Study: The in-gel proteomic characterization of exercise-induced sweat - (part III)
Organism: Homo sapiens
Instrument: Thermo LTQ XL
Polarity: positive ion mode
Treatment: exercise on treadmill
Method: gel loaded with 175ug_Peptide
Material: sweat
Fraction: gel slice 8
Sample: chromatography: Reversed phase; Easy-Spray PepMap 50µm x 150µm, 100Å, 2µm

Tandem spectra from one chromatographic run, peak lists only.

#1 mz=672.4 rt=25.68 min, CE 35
628.4 : 100
654.3 : 85
255.2 : 31
655.5 : 20
557.8 : 14
636.1 : 13
642.3 : 10
272.2 : 9
651.8 : 8
577.7 : 7
652.8 : 7
472.4 : 7
593.4 : 7
637.4 : 5
634.0 : 5
662.8 : 5
212.0 : 5
625.9 : 5

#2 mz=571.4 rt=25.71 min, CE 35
553.1 : 100
554.1 : 68
255.1 : 59
552.5 : 29
272.1 : 19
541.3 : 18
561.6 : 17
535.3 : 15
551.0 : 13
212.0 : 12
368.3 : 12
538.9 : 12
536.2 : 11
458.0 : 10
527.0 : 10
478.0 : 8
526.0 : 8
562.5 : 8

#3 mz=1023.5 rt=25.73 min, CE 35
686.3 : 100
849.5 : 26
1005.3 : 17
669.4 : 14
733.3 : 13
1006.1 : 12
715.3 : 9
873.5 : 8
1004.6 : 8
891.5 : 7
987.3 : 7
908.7 : 6
855.5 : 6
1006.7 : 5
798.3 : 5
620.2 : 5
986.6 : 5
988.5 : 4

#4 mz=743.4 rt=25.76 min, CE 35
725.6 : 100
699.5 : 57
724.9 : 38
255.2 : 24
726.4 : 23
436.2 : 20
320.1 : 18
706.9 : 18
628.9 : 18
272.1 : 14
454.2 : 12
713.5 : 12
722.9 : 12
681.4 : 10
664.3 : 9
472.5 : 9
724.2 : 8
708.7 : 8

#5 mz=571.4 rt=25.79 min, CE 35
553.5 : 100
552.9 : 49
255.1 : 40
535.0 : 23
554.4 : 22
456.9 : 18
368.2 : 17
541.1 : 16
272.3 : 14
477.8 : 12
550.9 : 11
458.0 : 10
552.1 : 10
536.0 : 9
385.3 : 9
476.7 : 9
538.9 : 9
561.6 : 9

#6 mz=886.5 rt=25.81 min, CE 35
842.5 : 100
513.3 : 19
868.4 : 15
867.5 : 10
514.4 : 5
849.8 : 5
812.5 : 5
866.1 : 4
771.6 : 4
826.5 : 4
825.6 : 4
824.6 : 3
850.6 : 3
855.6 : 3
749.7 : 2
854.5 : 2

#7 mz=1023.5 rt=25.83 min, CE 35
686.5 : 100
849.4 : 30
1005.4 : 23
1006.3 : 16
733.3 : 15
669.5 : 11
1004.7 : 11
908.8 : 10
816.3 : 9
715.3 : 9
855.4 : 8
697.2 : 6
396.2 : 5
668.8 : 5
873.4 : 5
986.7 : 5
798.4 : 5
891.6 : 5

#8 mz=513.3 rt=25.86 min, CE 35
495.2 : 100
496.2 : 89
494.3 : 39
339.2 : 32
311.1 : 25
453.3 : 23
268.1 : 22
476.9 : 20
175.2 : 19
468.9 : 19
503.9 : 19
419.0 : 15
479.3 : 14
480.9 : 12
451.2 : 12
399.0 : 11
478.1 : 11
493.0 : 11

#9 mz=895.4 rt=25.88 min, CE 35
851.4 : 100
852.4 : 63
791.4 : 32
792.4 : 24
878.5 : 19
877.5 : 15
834.3 : 9
768.5 : 9
821.3 : 7
836.3 : 6
833.3 : 6
781.7 : 5
835.3 : 5
777.1 : 5
822.5 : 5
860.2 : 5
859.4 : 4
807.5 : 4

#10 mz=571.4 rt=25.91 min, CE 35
553.2 : 100
554.2 : 42
255.2 : 36
535.2 : 22
552.5 : 18
541.3 : 16
458.0 : 15
551.2 : 13
272.3 : 11
456.9 : 10
527.1 : 10
526.3 : 9
536.2 : 9
524.9 : 9
477.9 : 9
368.2 : 8
475.0 : 8
212.3 : 7

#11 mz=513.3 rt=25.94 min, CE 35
496.2 : 100
494.7 : 66
495.3 : 33
311.1 : 25
339.1 : 24
453.3 : 24
268.1 : 17
175.1 : 17
479.3 : 17
503.8 : 15
477.1 : 14
478.1 : 11
418.9 : 11
399.0 : 10
469.4 : 9
416.4 : 9
493.0 : 9
451.1 : 8

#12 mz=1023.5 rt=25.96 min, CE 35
686.4 : 100
849.5 : 41
1006.5 : 24
1005.4 : 18
669.4 : 16
733.3 : 12
987.4 : 10
715.4 : 8
873.4 : 8
908.6 : 8
992.4 : 8
1004.6 : 7
834.5 : 6
798.3 : 6
697.3 : 6
891.5 : 5
628.3 : 4
668.5 : 4

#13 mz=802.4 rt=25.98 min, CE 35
784.7 : 100
783.8 : 83
652.4 : 76
634.3 : 66
670.5 : 47
515.5 : 45
687.8 : 43
521.2 : 42
766.4 : 41
539.1 : 35
783.1 : 29
781.9 : 29
602.4 : 28
785.6 : 23
742.5 : 22
514.9 : 22
755.8 : 18
767.4 : 17

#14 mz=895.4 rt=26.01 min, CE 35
851.5 : 100
791.4 : 41
877.3 : 24
876.7 : 13
780.8 : 12
850.7 : 11
513.3 : 9
790.7 : 9
777.3 : 9
835.4 : 8
876.1 : 8
874.9 : 7
821.3 : 7
807.4 : 7
849.6 : 6
761.6 : 5
863.0 : 5
848.7 : 5

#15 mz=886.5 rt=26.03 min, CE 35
513.3 : 100
842.5 : 62
514.3 : 22
867.7 : 13
868.6 : 9
771.8 : 5
826.2 : 4
496.3 : 4
866.1 : 4
850.3 : 3
824.4 : 3
849.6 : 3
867.0 : 3
749.9 : 2
812.7 : 2

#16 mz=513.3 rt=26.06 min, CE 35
496.4 : 100
495.5 : 73
311.2 : 43
339.2 : 40
268.1 : 37
175.1 : 34
453.3 : 34
479.3 : 26
494.7 : 21
356.2 : 15
338.5 : 14
255.2 : 10
326.1 : 9
155.1 : 7
381.3 : 7
416.3 : 7
478.2 : 6
399.2 : 6

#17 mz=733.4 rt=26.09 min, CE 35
377.1 : 100
716.4 : 65
262.0 : 54
244.2 : 49
490.3 : 29
715.5 : 24
359.1 : 23
245.2 : 23
714.6 : 21
357.2 : 19
462.2 : 15
619.1 : 12
226.2 : 11
472.3 : 11
698.4 : 8
697.1 : 7
342.2 : 7
360.0 : 6

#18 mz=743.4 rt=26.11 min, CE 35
725.5 : 100
699.4 : 38
436.2 : 14
337.0 : 13
726.5 : 13
255.2 : 12
320.2 : 11
272.2 : 9
454.3 : 8
724.0 : 8
707.3 : 7
628.9 : 7
713.4 : 6
472.2 : 5
681.5 : 5
700.7 : 5
385.3 : 5
355.0 : 4

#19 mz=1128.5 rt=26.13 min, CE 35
513.4 : 100
1110.5 : 76
999.5 : 6
1111.5 : 3
628.5 : 2

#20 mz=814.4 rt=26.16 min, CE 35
513.4 : 100
628.4 : 3
496.3 : 2

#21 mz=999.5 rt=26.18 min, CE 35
513.4 : 100
982.5 : 29
981.6 : 5
496.5 : 3
628.4 : 2

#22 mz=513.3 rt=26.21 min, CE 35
496.3 : 100
495.3 : 58
339.2 : 39
311.2 : 36
175.1 : 35
268.1 : 34
453.3 : 30
479.3 : 21
356.2 : 13
155.0 : 9
338.4 : 8
255.0 : 8
478.4 : 8
326.2 : 7
416.3 : 7
381.3 : 6
451.3 : 6
357.2 : 5

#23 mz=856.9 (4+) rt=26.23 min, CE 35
787.7 : 100
927.1 : 23
874.4 : 19
950.8 : 15
1049.9 : 14
898.1 : 13
513.4 : 11
879.0 : 9
974.5 : 9
805.3 : 6
787.1 : 6
783.3 : 5
971.6 : 4
1054.6 : 4
1055.2 : 4
838.6 : 3
1133.7 : 3
647.3 : 3

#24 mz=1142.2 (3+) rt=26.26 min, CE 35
1049.9 : 100
1310.9 : 94
1457.3 : 75
513.3 : 49
1317.9 : 41
1456.5 : 32
1311.8 : 24
1390.4 : 18
1346.5 : 16
1049.3 : 12
1318.8 : 11
1389.5 : 11
1425.6 : 10
805.4 : 10
1104.8 : 9
514.4 : 9
1044.3 : 8
1308.8 : 7

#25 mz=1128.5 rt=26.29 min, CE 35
513.3 : 100
1110.6 : 80
999.6 : 6
1111.6 : 3
496.4 : 2

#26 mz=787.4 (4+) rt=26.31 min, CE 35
874.5 : 100
513.4 : 45
879.2 : 34
974.6 : 30
1055.1 : 20
927.2 : 19
1054.3 : 17
898.3 : 17
769.3 : 12
950.9 : 11
770.3 : 9
514.5 : 8
1133.8 : 7
1205.3 : 7
1204.4 : 6
509.3 : 6
878.4 : 6
298.0 : 6

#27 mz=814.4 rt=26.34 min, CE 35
513.4 : 100
628.4 : 4
796.0 : 3
496.3 : 2

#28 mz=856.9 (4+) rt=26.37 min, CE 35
787.7 : 100
927.1 : 22
874.4 : 18
950.8 : 17
1049.9 : 14
898.1 : 11
513.4 : 10
974.4 : 10
878.9 : 9
805.4 : 7
783.2 : 7
1054.7 : 6
787.0 : 5
838.5 : 5
647.4 : 3
971.6 : 3
839.4 : 3
834.4 : 2

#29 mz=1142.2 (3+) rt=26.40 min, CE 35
1049.9 : 100
1310.8 : 85
1456.9 : 66
513.3 : 44
1318.1 : 37
1457.7 : 27
1311.9 : 26
1390.4 : 16
1346.4 : 11
1389.6 : 8
1448.1 : 8
1425.5 : 8
514.3 : 8
805.3 : 7
1043.8 : 7
1461.0 : 6
1302.4 : 5
1105.2 : 5

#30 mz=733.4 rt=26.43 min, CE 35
377.2 : 100
716.5 : 59
262.1 : 44
244.2 : 43
715.6 : 36
490.2 : 32
245.1 : 28
359.2 : 20
357.3 : 17
714.7 : 16
462.2 : 15
472.3 : 12
698.3 : 12
619.2 : 10
342.2 : 9
226.1 : 8
360.1 : 7
234.1 : 5

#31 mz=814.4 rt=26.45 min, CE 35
513.3 : 100
796.5 : 4
628.6 : 3
496.4 : 3
795.7 : 3

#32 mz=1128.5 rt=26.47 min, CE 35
513.4 : 100
1110.5 : 72
999.6 : 5
496.2 : 2
1111.7 : 2

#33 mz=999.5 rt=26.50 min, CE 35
513.3 : 100
982.6 : 29
981.4 : 5
628.4 : 2

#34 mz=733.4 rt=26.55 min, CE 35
377.1 : 100
716.4 : 63
262.1 : 51
244.1 : 48
715.5 : 25
245.1 : 24
714.8 : 23
490.1 : 22
359.2 : 19
462.1 : 19
357.2 : 16
698.4 : 13
226.2 : 12
472.5 : 11
342.0 : 9
619.1 : 9
714.2 : 7
234.2 : 6

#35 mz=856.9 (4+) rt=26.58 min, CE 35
787.7 : 100
926.9 : 21
874.4 : 20
950.8 : 17
1049.9 : 16
898.2 : 13
787.1 : 11
513.4 : 11
974.5 : 10
838.5 : 7
1054.7 : 7
879.2 : 7
783.3 : 7
927.6 : 6
805.5 : 6
839.4 : 4
971.8 : 4
788.7 : 4

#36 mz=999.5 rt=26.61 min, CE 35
513.5 : 100
982.6 : 25
981.6 : 9
512.8 : 6
980.6 : 4
628.5 : 3
496.4 : 3

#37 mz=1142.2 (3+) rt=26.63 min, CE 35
1050.0 : 100
1311.0 : 100
1457.0 : 74
513.4 : 42
1457.8 : 27
1318.4 : 26
1311.8 : 23
1317.6 : 22
1390.0 : 14
1347.0 : 12
1104.8 : 9
514.5 : 9
805.4 : 8
1426.0 : 8
1390.7 : 8
1346.1 : 7
1049.2 : 7
1448.1 : 7

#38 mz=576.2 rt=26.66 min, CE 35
558.2 : 100
298.2 : 47
413.2 : 35
461.2 : 28
227.1 : 25
557.3 : 25
487.2 : 25
548.3 : 24
531.1 : 24
559.0 : 21
504.2 : 20
540.0 : 16
567.1 : 14
395.3 : 13
529.9 : 13
433.2 : 11
342.1 : 9
462.0 : 9

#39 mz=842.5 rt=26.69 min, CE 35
824.6 : 100
798.5 : 74
436.1 : 51
535.3 : 28
823.8 : 27
812.6 : 26
825.5 : 24
454.2 : 24
553.4 : 21
272.2 : 18
513.3 : 16
571.4 : 15
255.1 : 13
472.3 : 12
353.1 : 11
422.1 : 10
508.2 : 9
780.6 : 9

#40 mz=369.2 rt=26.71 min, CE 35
341.1 : 100
351.2 : 93
298.1 : 73
350.4 : 63
227.2 : 38
201.1 : 36
169.0 : 18
300.1 : 18
280.1 : 16
271.1 : 11
272.1 : 11
325.2 : 11
352.2 : 9
323.1 : 9
275.0 : 8
340.4 : 8
281.2 : 7
333.0 : 7

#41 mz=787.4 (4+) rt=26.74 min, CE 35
874.7 : 100
513.4 : 62
874.0 : 45
769.3 : 43
1054.7 : 42
878.8 : 35
927.2 : 28
770.3 : 27
898.2 : 23
974.9 : 23
974.2 : 22
544.2 : 17
298.2 : 16
716.4 : 15
879.5 : 14
1205.0 : 12
514.4 : 12
509.4 : 11

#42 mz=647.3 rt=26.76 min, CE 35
629.1 : 100
484.3 : 54
532.2 : 30
369.2 : 29
298.1 : 26
602.2 : 24
421.3 : 18
610.9 : 18
227.1 : 15
532.9 : 15
504.3 : 14
619.3 : 12
558.3 : 11
576.4 : 10
466.1 : 10
552.8 : 9
514.3 : 8
602.8 : 8

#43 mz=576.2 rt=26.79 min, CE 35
557.6 : 100
298.0 : 76
558.3 : 71
413.2 : 43
548.2 : 41
461.2 : 35
227.1 : 34
487.2 : 24
558.9 : 24
539.9 : 24
433.1 : 24
531.4 : 23
504.3 : 19
530.4 : 16
566.6 : 14
442.3 : 13
395.1 : 12
556.0 : 12

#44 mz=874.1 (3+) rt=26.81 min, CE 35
1054.8 : 100
513.4 : 55
855.8 : 14
1045.9 : 13
1055.6 : 13
514.5 : 11
1046.5 : 10
1104.6 : 8
856.8 : 7
802.7 : 7
844.4 : 6
814.3 : 6
1128.8 : 6
843.3 : 6
812.0 : 5
759.8 : 5
1105.5 : 5
999.5 : 5

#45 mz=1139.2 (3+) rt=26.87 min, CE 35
1046.7 : 100
1306.1 : 64
513.4 : 53
1306.7 : 51
1452.6 : 28
1385.4 : 25
1341.9 : 24
1452.0 : 23
1421.0 : 23
1313.3 : 22
805.3 : 15
1040.9 : 14
1456.2 : 11
1121.6 : 9
1100.0 : 6
1443.2 : 6
1120.7 : 6
807.6 : 6

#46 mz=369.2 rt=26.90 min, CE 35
341.1 : 100
350.6 : 95
298.0 : 69
351.3 : 64
227.1 : 41
201.1 : 30
352.0 : 19
169.0 : 19
280.2 : 15
300.0 : 15
271.2 : 13
281.1 : 10
324.2 : 9
322.9 : 9
327.8 : 8
275.0 : 7
199.0 : 6
272.1 : 6

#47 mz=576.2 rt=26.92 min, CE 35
558.2 : 100
298.1 : 48
413.2 : 31
461.1 : 29
227.1 : 27
548.3 : 23
531.2 : 22
557.3 : 20
487.2 : 17
530.0 : 15
433.2 : 15
504.1 : 13
539.9 : 13
442.2 : 11
462.0 : 9
395.2 : 9
559.1 : 9
459.4 : 9

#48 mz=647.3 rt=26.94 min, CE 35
629.3 : 100
484.2 : 52
298.1 : 36
628.5 : 35
532.3 : 30
369.2 : 26
610.9 : 25
602.2 : 23
421.2 : 20
601.2 : 16
627.0 : 14
504.3 : 13
531.5 : 12
533.0 : 12
227.1 : 12
279.1 : 10
558.3 : 9
630.3 : 9

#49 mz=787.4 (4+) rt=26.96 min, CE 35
874.5 : 100
513.4 : 47
974.5 : 45
769.4 : 41
878.9 : 28
1055.3 : 27
770.4 : 25
898.2 : 25
875.3 : 22
927.4 : 21
879.6 : 20
716.1 : 17
1054.5 : 14
514.4 : 14
298.1 : 11
699.3 : 11
873.3 : 11
1205.3 : 11

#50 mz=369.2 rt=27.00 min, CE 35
351.1 : 100
341.2 : 81
298.1 : 56
350.4 : 46
227.2 : 31
201.1 : 24
300.2 : 18
352.0 : 16
169.2 : 13
280.1 : 13
281.1 : 9
271.3 : 8
325.0 : 8
323.2 : 7
325.9 : 5
272.3 : 5
349.5 : 5
275.0 : 5

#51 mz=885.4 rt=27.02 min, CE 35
513.3 : 100
867.1 : 8
628.4 : 3
496.3 : 3
849.2 : 3
770.9 : 2
867.8 : 2
868.5 : 2
866.3 : 2

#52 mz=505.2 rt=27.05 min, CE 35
487.1 : 100
227.1 : 56
342.1 : 43
477.4 : 42
390.2 : 24
486.3 : 22
293.2 : 20
495.1 : 16
488.0 : 15
476.7 : 15
433.2 : 14
408.2 : 14
411.0 : 13
495.9 : 12
324.3 : 11
459.1 : 11
469.0 : 11
199.1 : 11

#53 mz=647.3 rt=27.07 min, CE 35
629.3 : 100
484.2 : 76
628.6 : 71
532.7 : 40
298.1 : 40
369.1 : 35
227.1 : 30
602.3 : 30
421.1 : 28
504.2 : 23
610.9 : 23
531.6 : 21
487.2 : 18
618.7 : 18
552.8 : 15
601.2 : 15
576.2 : 15
630.2 : 15

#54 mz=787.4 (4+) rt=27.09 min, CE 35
874.8 : 100
513.3 : 51
769.6 : 38
1055.0 : 36
879.1 : 25
770.4 : 23
974.3 : 19
927.2 : 19
716.2 : 19
874.0 : 18
879.8 : 15
298.0 : 13
950.8 : 13
898.9 : 12
514.4 : 11
544.1 : 11
369.1 : 11
769.0 : 11

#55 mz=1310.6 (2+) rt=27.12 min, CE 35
513.3 : 100
514.3 : 13
1292.9 : 11
1993.0 : 10
1234.0 : 10
1256.6 : 10
1104.5 : 9
1293.7 : 9
1292.1 : 8
1007.3 : 8
1993.9 : 7
1492.5 : 7
936.5 : 7
1806.8 : 7
1735.9 : 6
1236.3 : 6
1216.6 : 6
1736.7 : 6

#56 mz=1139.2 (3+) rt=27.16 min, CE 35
1046.7 : 100
513.4 : 68
1306.0 : 59
1306.7 : 57
1452.5 : 54
1451.5 : 31
1385.3 : 28
1111.9 : 27
1040.6 : 27
1046.1 : 26
1305.0 : 22
1121.5 : 20
1313.3 : 20
805.4 : 18
1342.4 : 14
1100.1 : 14
1420.3 : 11
1120.5 : 10

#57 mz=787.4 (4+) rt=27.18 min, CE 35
874.8 : 100
769.5 : 72
513.3 : 56
874.1 : 41
974.8 : 32
879.2 : 28
1055.3 : 27
770.4 : 27
927.1 : 25
716.3 : 21
673.8 : 19
1054.5 : 17
544.2 : 17
880.0 : 15
752.1 : 15
950.9 : 14
369.2 : 13
699.1 : 12

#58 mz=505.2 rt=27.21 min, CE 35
487.0 : 100
227.2 : 51
477.2 : 35
342.2 : 30
486.3 : 23
390.1 : 23
488.1 : 20
293.1 : 15
410.8 : 14
485.0 : 12
433.0 : 11
469.0 : 11
324.3 : 10
408.1 : 9
495.1 : 8
496.0 : 8
459.1 : 8
461.1 : 8

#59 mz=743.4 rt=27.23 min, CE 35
725.6 : 100
724.9 : 47
699.4 : 45
724.2 : 34
629.0 : 25
707.1 : 21
255.0 : 20
726.6 : 14
454.2 : 13
681.1 : 12
436.1 : 12
337.2 : 11
272.3 : 11
722.9 : 11
708.0 : 9
697.2 : 9
648.7 : 9
320.1 : 9

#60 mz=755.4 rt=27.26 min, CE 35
627.3 : 100
738.5 : 50
737.4 : 26
399.2 : 26
736.6 : 23
640.8 : 18
610.5 : 12
512.3 : 11
609.5 : 8
719.0 : 8
734.9 : 8
379.3 : 7
720.4 : 6
710.9 : 6
327.2 : 5
709.0 : 4
711.9 : 4
484.3 : 4
